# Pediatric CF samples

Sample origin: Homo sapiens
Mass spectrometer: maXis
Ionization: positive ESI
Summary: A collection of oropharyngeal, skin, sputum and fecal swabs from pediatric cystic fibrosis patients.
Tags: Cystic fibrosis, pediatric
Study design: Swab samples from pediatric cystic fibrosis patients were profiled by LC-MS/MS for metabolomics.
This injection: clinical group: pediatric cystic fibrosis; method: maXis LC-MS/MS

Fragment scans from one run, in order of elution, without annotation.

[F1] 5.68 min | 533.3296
LARGE	533.326
SMALL	98.068,139.077,144.092,167.141,184.073,185.064,205.121,215.090,226.110,239.181,256.951,257.063,261.108,275.193,281.103,283.095,287.079,293.196,295.079,297.135,306.066,309.068,321.256,336.057,337.106,370.188,408.069,414.722,433.024,441.021,459.289,487.252,487.319,497.171,531.359

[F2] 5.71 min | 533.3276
LARGE	533.328
SMALL	89.060,124.998,141.066,176.069,184.009,206.088,230.076,233.065,235.127,249.032,261.110,267.061,269.132,277.173,284.871,289.103,289.134,291.111,293.167,295.182,317.136,320.314,321.214,323.088,323.151,329.209,333.054,339.161,448.042,459.258,469.041,487.324,488.323,513.978,525.944

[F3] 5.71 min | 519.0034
LARGE	269.134,270.138
SMALL	149.063,167.105,233.078,245.076,249.272,267.099,270.247,271.139,271.184,275.122,275.148,277.178,277.218,278.193,310.036,311.154,319.149,322.122,337.096,337.149,381.939,384.148,390.661,405.405,420.264,440.448,451.482,460.990,480.493,480.556,482.088,498.496,508.997,517.322

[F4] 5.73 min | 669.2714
LARGE	337.106,338.108,353.101,489.206,549.235,609.254,610.257,669.274
SMALL	89.076,126.053,135.077,153.092,164.082,227.146,253.157,261.110,269.134,327.088,339.255,343.192,351.120,354.097,354.200,357.201,363.707,365.138,401.080,411.031,419.261,423.153,423.196,439.195,451.037,509.271,525.001,550.221

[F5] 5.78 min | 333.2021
LARGE	105.033,149.060
SMALL	105.067,106.035,109.064,111.080,121.030,125.092,132.087,133.017,145.044,150.061,156.979,160.993,162.994,165.004,178.107,179.001,202.051,208.052,213.981,215.025,218.186,219.040,222.104,230.997,248.194,250.189,259.079,262.038,263.031,263.078,279.022,281.153,306.927,331.207

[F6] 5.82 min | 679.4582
LARGE	337.104,365.133,366.137,679.458
SMALL	243.096,338.109,339.109,367.135,513.224

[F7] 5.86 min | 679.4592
LARGE	337.101,365.134,366.138,679.459
SMALL	243.094,335.081,335.216,338.105,339.107,367.136,368.119,677.456

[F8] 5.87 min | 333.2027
LARGE	105.033,149.060
SMALL	105.066,106.037,106.079,133.100,135.052,135.113,149.096,150.061,151.067,151.109,178.131,178.999,185.030,189.042,189.074,216.179,217.117,217.962,219.053,232.932,233.028,235.140,241.036,261.084,263.085,266.185,285.105,331.207,333.198

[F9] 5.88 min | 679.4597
LARGE	337.105,365.135,679.460
SMALL	335.088,338.105,363.213,366.138,366.196,367.131,513.237

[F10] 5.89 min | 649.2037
LARGE	337.103
SMALL	149.059,335.090,336.092,338.109

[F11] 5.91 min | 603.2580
LARGE	261.110,365.131,366.138
SMALL	123.084,151.023,163.149,179.107,185.126,189.112,211.097,235.101,243.100,259.204,262.116,269.121,270.072,287.159,288.171,291.191,325.107,330.089,335.182,336.221,337.108,365.198,366.341,367.122,420.875,449.034,455.165,456.324,463.170,478.006,488.248,502.971,507.276

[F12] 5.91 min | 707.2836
LARGE	365.137
SMALL	110.069,124.893,131.086,132.988,133.085,141.063,183.096,185.115,263.081,276.161,291.069,313.041,320.126,337.105,337.142,338.108,339.124,365.094,366.139,367.148,387.228,405.218,425.309,433.026,460.654,471.182,528.995,551.568,563.132,563.228,591.255,604.337,648.390,651.263,652.717

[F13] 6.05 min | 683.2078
LARGE	217.045,337.102,369.095
SMALL	149.065,315.117,335.221,338.103,339.110,341.204,365.097,365.132,366.137,367.141,370.095,679.446,680.450

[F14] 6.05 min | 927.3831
LARGE	923.010,927.386
SMALL	99.043,143.068,202.140,207.111,219.119,233.077,287.208,299.162,307.186,325.172,337.102,337.174,365.140,369.103,375.086,377.205,399.230,403.083,417.240,447.662,451.189,483.298,486.262,598.308,672.455,685.099,746.576,782.467,807.341,840.513,867.356,868.359,924.009,925.427

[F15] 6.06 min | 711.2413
LARGE	217.046,365.135,369.091
SMALL	124.086,149.059,163.059,163.089,181.043,211.151,217.006,218.052,235.168,243.100,270.140,271.174,305.194,313.110,353.172,355.217,365.096,366.100,366.136,367.136,370.108,373.918,381.230,417.215,445.149,475.220,524.333,532.222,568.138,591.240,613.304,651.259,653.285

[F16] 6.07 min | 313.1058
LARGE	105.033,149.060
SMALL	77.047,95.086,106.039,121.096,150.061,170.104,189.131,215.016,215.996,221.150,251.114

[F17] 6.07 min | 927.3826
LARGE	927.383
SMALL	99.040,107.048,131.083,179.108,212.936,262.887,263.161,269.154,305.204,349.206,365.213,366.107,366.214,385.219,391.192,425.240,427.240,485.255,538.309,545.266,547.228,633.031,747.316,807.344,808.344,810.360,812.033,846.615,867.366,867.465,868.366,869.379,923.011,924.018,925.004

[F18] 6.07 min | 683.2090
LARGE	217.047,337.103
SMALL	149.061,165.090,335.214,337.231,338.105,338.242,339.108,341.191,365.093,365.134,366.100,366.138,367.100,367.136,369.092,370.091,680.463,681.344

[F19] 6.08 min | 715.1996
LARGE	217.047,365.130,366.138,369.094
SMALL	121.065,133.127,143.087,150.065,151.062,164.917,177.053,217.132,218.049,248.134,263.163,273.144,301.144,327.116,329.983,343.696,351.171,352.217,365.096,365.254,366.097,366.182,367.136,370.093,475.208,503.303,542.097,566.065,578.900,653.278,712.283,713.293

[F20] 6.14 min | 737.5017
LARGE	737.498
SMALL	137.022,137.061,146.034,149.066,184.068,236.089,239.151,261.111,273.152,335.033,337.101,341.101,341.236,365.130,379.123,381.135,383.132,393.088,395.113,395.168,401.222,421.110,481.193,497.718,543.183,544.375,550.324,580.153,641.268,647.252,664.923,719.329,734.504,735.258,735.380

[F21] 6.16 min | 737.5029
LARGE	381.129,737.503
SMALL	177.057,179.057,184.068,195.097,227.142,229.137,233.075,295.188,300.287,318.302,319.317,331.179,350.159,351.064,367.175,370.218,382.135,387.214,395.103,421.105,428.264,435.253,463.119,467.219,479.306,509.144,538.317,617.332,631.585,633.229,641.281,643.266,668.384,680.711

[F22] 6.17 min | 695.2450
LARGE	337.105,381.130
SMALL	335.213,338.107,341.195,353.217,365.134,379.109,382.133,383.134

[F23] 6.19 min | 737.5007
LARGE	381.129,737.502
SMALL	107.048,109.069,119.091,142.934,149.055,177.054,337.103,338.176,354.254,365.148,382.133,386.189,395.169,396.111,409.185,423.181,424.170,425.214,468.218,490.492,637.374

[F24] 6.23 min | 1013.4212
LARGE	1013.422
SMALL	95.053,194.888,213.108,216.143,217.117,233.075,234.134,261.109,305.136,329.198,331.203,351.228,381.115,391.221,392.232,409.241,432.225,435.282,442.241,452.250,453.262,460.752,472.844,511.266,519.288,535.370,549.797,573.299,578.889,739.309,752.354,789.447,873.399,953.416,954.414

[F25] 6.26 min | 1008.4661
LARGE	331.207,391.224,392.232,451.245,453.249,511.267,512.262,571.287,572.288,631.320,632.310,751.356,811.385,871.395,1008.461
SMALL	129.070,208.114,245.122,255.134,267.163,274.167,313.196,337.115,349.213,381.130,391.182,452.248,469.266,575.060,589.299,649.325,691.314,931.395,932.414,953.400,953.449

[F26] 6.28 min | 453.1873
LARGE	453.184
SMALL	105.034,134.104,139.055,149.021,154.080,159.063,163.077,177.115,179.097,184.011,185.094,195.959,197.189,220.871,228.074,237.099,239.116,240.984,241.083,244.154,266.845,267.006,282.108,287.136,295.084,311.185,331.221,335.226,337.105,344.941,354.850,359.164,374.236,384.952,408.200

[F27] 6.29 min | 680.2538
LARGE	337.103,365.133
SMALL	133.086,189.120,243.099,335.224,338.106,339.105,363.113,363.204,366.138,367.140,481.264,530.074

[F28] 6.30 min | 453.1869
LARGE	453.188
SMALL	93.071,95.059,105.034,109.063,117.066,129.071,133.061,140.068,147.084,149.060,155.095,161.089,170.947,171.049,185.006,187.149,190.961,197.185,203.068,205.126,209.033,219.107,220.878,244.092,244.945,247.083,247.102,255.041,270.122,275.185,296.900,328.788,356.235,408.075,426.264

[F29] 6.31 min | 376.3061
LARGE	105.034,121.029,163.077,179.071
SMALL	79.021,106.038,109.046,111.042,111.967,131.087,137.025,137.130,149.061,150.064,154.132,160.989,162.997,164.095,172.942,180.073,185.085,190.950,190.972,196.063,208.992,213.076,249.092,261.167,265.100,279.166,305.108,307.103,311.262,317.170,321.190,339.197

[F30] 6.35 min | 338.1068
LARGE	105.032,106.035,149.058,183.000,215.026,219.013
SMALL	95.048,145.097,150.060,160.972,164.988,183.994,200.015,201.000,232.044,241.037,250.063,265.094,271.047,293.142,305.070,333.960

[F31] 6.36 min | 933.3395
LARGE	619.224,620.227
SMALL	469.049,621.224,622.224,637.232,638.240

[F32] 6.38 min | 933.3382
LARGE	619.223,620.226
SMALL	469.045,621.227,622.229,637.233,638.238,639.231,669.332

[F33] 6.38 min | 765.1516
LARGE	451.035,469.045
SMALL	337.105,371.083,389.090,452.037,453.034,470.050,471.041,669.328

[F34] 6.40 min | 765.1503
LARGE	451.035,469.045
SMALL	337.105,371.078,452.038,453.035,470.050,471.047

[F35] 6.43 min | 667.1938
LARGE	337.103,353.078,373.224
SMALL	105.031,149.061,269.119,334.093,337.047,338.108,339.105,351.121,351.205,352.122,353.124,353.192,353.219,354.084,355.080,355.183,355.212,355.285,369.197,371.213,373.275,374.229,387.202,391.236,392.230,417.086,663.422,664.435,665.285,665.447

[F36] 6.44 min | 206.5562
LARGE	105.033,160.988,179.002,197.011
SMALL	77.040,95.048,109.048,110.977,128.017,134.009,147.983,150.069,154.973,161.995,162.090,162.993,184.000,198.011,199.044,202.012,202.091

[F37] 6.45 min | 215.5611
LARGE	105.033,160.991,179.003,197.011
SMALL	105.010,106.039,110.107,117.003,127.074,147.979,161.984,165.989,173.049,180.008,184.004,185.010,199.015,202.014,203.039,204.017

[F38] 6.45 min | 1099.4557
LARGE	337.105,491.029,1099.458
SMALL	141.070,155.087,238.164,271.141,338.110,340.113,351.086,375.148,463.535,473.015,474.019,493.045,507.083,556.245,599.283,601.140,605.583,617.115,623.294,657.828,658.323,659.478,717.351,732.524,744.269,770.948,787.114,789.263,841.401,1043.288,1094.486,1095.514,1096.514

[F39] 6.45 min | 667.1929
LARGE	337.103,353.078
SMALL	149.060,338.106,339.109,351.081,351.121,351.180,353.197,354.080,373.222,665.440

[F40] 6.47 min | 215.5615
LARGE	105.033,179.001,197.012
SMALL	105.074,105.099,106.032,120.986,141.028,147.982,160.994,161.023,163.029,165.995,184.005,191.988,198.016,199.007,202.012
